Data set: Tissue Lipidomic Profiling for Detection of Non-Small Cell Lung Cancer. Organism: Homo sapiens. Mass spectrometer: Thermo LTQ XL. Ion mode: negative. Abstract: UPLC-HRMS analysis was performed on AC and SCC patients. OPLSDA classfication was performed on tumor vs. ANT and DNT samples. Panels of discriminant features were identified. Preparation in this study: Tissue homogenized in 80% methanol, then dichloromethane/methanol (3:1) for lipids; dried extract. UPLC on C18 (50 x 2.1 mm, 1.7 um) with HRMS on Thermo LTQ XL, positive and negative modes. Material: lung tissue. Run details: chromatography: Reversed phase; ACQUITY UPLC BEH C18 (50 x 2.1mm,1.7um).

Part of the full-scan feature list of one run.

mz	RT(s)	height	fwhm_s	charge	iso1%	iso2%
884.5796	277	2.2e5	13	-	-	-
756.4802	277	1.6e5	16	-	-	-
699.4770	277	8.8e4	43	-	-	-
904.5990	277	8.8e4	15	1	61	-
196.9830	277	8.1e4	187	-	-	-
834.5645	277	7.7e4	16	-	-	-
234.0146	277	6.5e4	20	-	-	-
561.3937	277	5.5e4	11	-	-	-
189.0069	277	4.2e4	13	-	-	-
555.4410	277	4.0e4	9	-	-	-
159.1012	277	2.7e4	16	-	-	-
771.4434	279	2.9e5	9	-	-	-
839.5043	279	1.8e5	15	1	57	-
688.4905	279	6.8e4	14	-	-	-
827.5527	279	6.7e4	13	-	-	-
781.4999	279	6.2e4	6	-	-	-
792.5374	279	5.6e4	16	-	-	-
201.1120	279	4.9e4	16	-	-	-
533.4563	279	4.6e4	8	-	-	-
127.9694	279	4.3e4	11	-	-	-
886.5823	279	4.2e4	11	-	-	-
219.0147	279	3.5e4	19	-	-	-
117.0541	279	3.3e4	14	-	-	-
772.4268	280	5.3e4	9	-	-	-
600.4984	280	4.2e4	35	-	-	-
271.2272	280	3.4e4	9	-	-	-
315.0746	281	9.6e4	9	-	-	-
933.5476	281	5.8e4	13	-	-	-
870.4914	281	5.7e4	6	-	-	-
128.0789	281	4.0e4	8	-	-	-
225.0241	282	1.1e5	8	-	-	-
885.5824	282	1.0e5	13	-	-	-
162.9809	282	5.6e4	6	-	-	-
782.5723	282	4.2e4	8	-	-	-
240.0575	283	1.8e5	11	-	-	-
900.5734	283	1.6e5	13	1	49	-
297.0461	283	9.6e4	11	-	-	-
628.4938	283	6.0e4	6	-	-	-
281.2478	283	3.6e4	6	-	-	-
381.2790	283	3.2e4	7	-	-	-
144.0649	283	3.0e4	7	-	-	-
165.0394	284	4.5e5	11	-	-	-
149.0080	284	1.8e5	9	-	-	-
224.0266	284	1.5e5	9	-	-	-
314.0771	284	1.4e5	11	-	-	-
241.0556	284	1.3e5	11	-	-	-
818.5533	284	1.3e5	8	1	55	-
161.9930	284	7.0e4	27	-	-	-
548.4074	284	6.9e4	9	-	-	-
578.4780	284	5.8e4	8	-	-	-
115.0384	284	3.2e4	6	-	-	-
777.5362	286	1.3e5	8	-	-	-
166.0390	286	7.0e4	8	-	-	-
842.5153	286	5.9e4	7	-	-	-
123.9005	286	3.2e4	6	-	-	-
216.0120	287	2.3e5	251	-	-	-
171.0185	287	6.2e4	7	-	-	-
714.5071	287	5.4e4	7	-	-	-
163.0021	287	4.6e4	9	-	-	-
384.3553	288	8.3e4	5	-	-	-
872.4463	289	2.3e5	5	-	-	-
945.3948	289	1.5e5	4	-	-	-
949.3981	290	4.9e5	8	-	-	-
947.3966	290	4.4e5	7	1	74	-
943.3986	290	2.8e5	3	-	-	-
912.4450	290	2.4e5	6	-	-	-
185.0091	290	2.4e5	11	-	-	-
588.4654	291	4.1e5	7	-	-	-
136.0136	291	3.4e5	6	-	-	-
164.9928	291	2.3e5	8	-	-	-
119.0065	291	1.8e5	5	-	-	-
229.9361	294	3.8e5	10	-	-	-
188.9405	294	3.3e5	13	-	-	-
193.1315	296	5.4e5	13	-	-	-
205.3848	296	3.7e5	10	-	-	-
178.9765	297	4.8e5	9	-	-	-
169.0143	297	4.5e5	15	-	-	-
132.0287	298	3.9e5	8	-	-	-
585.3279	301	3.9e5	18	-	-	-
220.8848	301	3.5e5	8	-	-	-
106.0030	302	2.8e5	7	-	-	-
883.4595	303	4.7e5	8	-	-	-
115.9191	303	4.4e5	5	-	-	-
176.0088	304	2.6e5	9	-	-	-
174.9547	304	2.4e5	7	-	-	-
716.5226	305	4.6e5	6	-	-	-
810.5158	305	3.8e5	7	-	-	-
160.0138	306	1.8e5	20	-	-	-
152.9926	307	4.6e5	29	-	-	-
128.9659	307	4.0e5	14	-	-	-
686.4747	307	2.5e5	3	-	-	-
164.0087	307	2.1e5	20	-	-	-
188.0088	307	2.0e5	18	-	-	-
192.3767	307	1.7e5	7	-	-	-
947.3821	309	3.8e5	10	1	52	-
819.4115	309	2.7e5	10	-	-	-
910.4300	309	2.1e5	8	-	-	-
944.3821	309	2.0e5	7	-	-	-
895.3670	309	1.4e5	10	-	-	-
281.2477	309	1.0e5	8	-	-	-
867.5374	310	3.3e5	15	1	56	-
945.3839	310	2.5e5	11	-	-	-
812.5430	310	1.9e5	13	-	-	-
201.0042	310	1.3e5	32	-	-	-
176.9928	310	1.2e5	30	-	-	-
111.0181	310	1.1e5	7	-	-	-
211.0361	310	1.1e5	8	-	-	-
134.8638	310	1.0e5	5	-	-	-
180.8581	310	9.3e4	9	-	-	-
134.8931	310	9.0e4	11	-	-	-
135.0184	310	6.6e4	9	-	-	-
390.8691	311	1.8e5	4	-	-	-
204.9878	311	1.0e5	20	-	-	-
557.4564	311	9.6e4	23	-	-	-
147.0014	311	7.3e4	9	-	-	-
869.4270	312	2.6e5	12	-	-	-
713.4951	312	2.2e5	30	-	-	-
936.4442	312	1.4e5	7	-	-	-
911.4318	312	1.3e5	7	-	-	-
213.0041	312	1.2e5	19	-	-	-
860.4138	312	1.1e5	7	-	-	-
973.3984	314	2.0e5	11	1	45	42
895.4426	314	1.6e5	12	-	-	-
971.3944	314	1.6e5	10	1	91	-
970.3963	314	1.6e5	7	-	-	-
896.4458	314	1.5e5	9	-	-	-
586.3291	314	1.2e5	14	-	-	-
862.5413	315	3.9e5	13	1	20	-
148.0137	315	1.0e5	13	-	-	-
893.5534	315	9.5e4	12	-	-	-
188.0201	315	8.8e4	11	-	-	-
221.0305	315	3.2e4	16	-	-	-
807.4784	316	2.9e5	7	-	-	-
135.9694	316	1.1e5	15	-	-	-
838.5591	316	9.2e4	16	1	67	-
937.4473	316	7.1e4	7	-	-	-
969.3966	316	6.7e4	7	-	-	-
204.9990	318	9.2e4	14	-	-	-
877.2139	318	8.0e4	7	-	-	-
144.0439	318	7.2e4	5	-	-	-
175.0247	318	5.5e4	15	-	-	-
174.9871	318	5.2e4	14	-	-	-
192.0038	318	3.5e4	20	-	-	-
191.1064	318	3.3e4	11	-	-	-
231.9989	319	5.5e4	23	-	-	-
204.9558	319	4.5e4	21	-	-	-
845.4263	321	2.8e5	18	1	52	-
921.3819	321	1.8e5	13	-	-	-
920.3833	321	1.1e5	17	-	-	-
917.3817	321	9.1e4	22	1	49	70
238.8908	321	6.6e4	25	-	-	-
144.0188	321	6.2e4	27	-	-	-
741.5221	321	5.8e4	20	-	-	-
481.3314	321	4.1e4	11	-	-	-
235.9252	321	3.7e4	8	-	-	-
923.3824	322	2.3e5	10	1	38	41
886.4282	322	7.2e4	18	-	-	-
208.0252	322	5.6e4	29	-	-	-
197.0090	322	4.8e4	18	-	-	-
207.0498	322	4.7e4	20	-	-	-
167.0084	322	4.2e4	19	-	-	-
844.5697	322	3.0e4	5	-	-	-
234.0146	323	6.1e4	28	-	-	-
138.0082	323	3.6e4	16	-	-	-
171.0649	323	3.2e4	18	-	-	-
157.0856	323	2.9e4	16	-	-	-
137.0340	323	2.8e4	15	-	-	-
133.9980	324	4.3e5	12	-	-	-
745.4310	324	1.2e5	10	-	-	-
183.0298	324	9.9e4	24	-	-	-
745.5725	324	8.8e4	10	-	-	-
186.3767	324	5.3e4	22	-	-	-
558.4592	324	4.4e4	20	-	-	-
225.0603	324	4.1e4	15	-	-	-
742.5372	324	4.0e4	15	-	-	-
782.5305	324	3.7e4	19	-	-	-
123.0184	324	3.5e4	8	-	-	-
150.9901	324	3.4e4	20	-	-	-
159.0015	324	3.4e4	21	-	-	-
207.0146	324	3.0e4	7	-	-	-
815.4854	326	3.0e5	12	1	41	-
918.5460	326	9.3e4	15	-	-	-
813.4874	326	7.5e4	14	-	-	-
269.2116	326	6.1e4	10	-	-	-
224.8024	326	5.2e4	21	-	-	-
213.9883	326	4.9e4	20	-	-	-
887.4310	326	4.8e4	14	-	-	-
122.0318	326	3.8e4	19	-	-	-
166.0136	326	3.1e4	24	-	-	-
283.1907	326	2.9e4	12	-	-	-
228.9992	326	2.9e4	8	-	-	-
760.5011	328	1.6e5	25	-	-	-
835.5677	328	6.2e4	17	-	-	-
163.0135	328	5.9e4	27	-	-	-
184.0251	328	5.5e4	20	-	-	-
892.6065	328	4.7e4	8	-	-	-
215.9927	328	4.7e4	17	-	-	-
215.1277	328	4.4e4	20	-	-	-
186.0295	328	4.0e4	13	-	-	-
192.8805	328	3.5e4	12	-	-	-
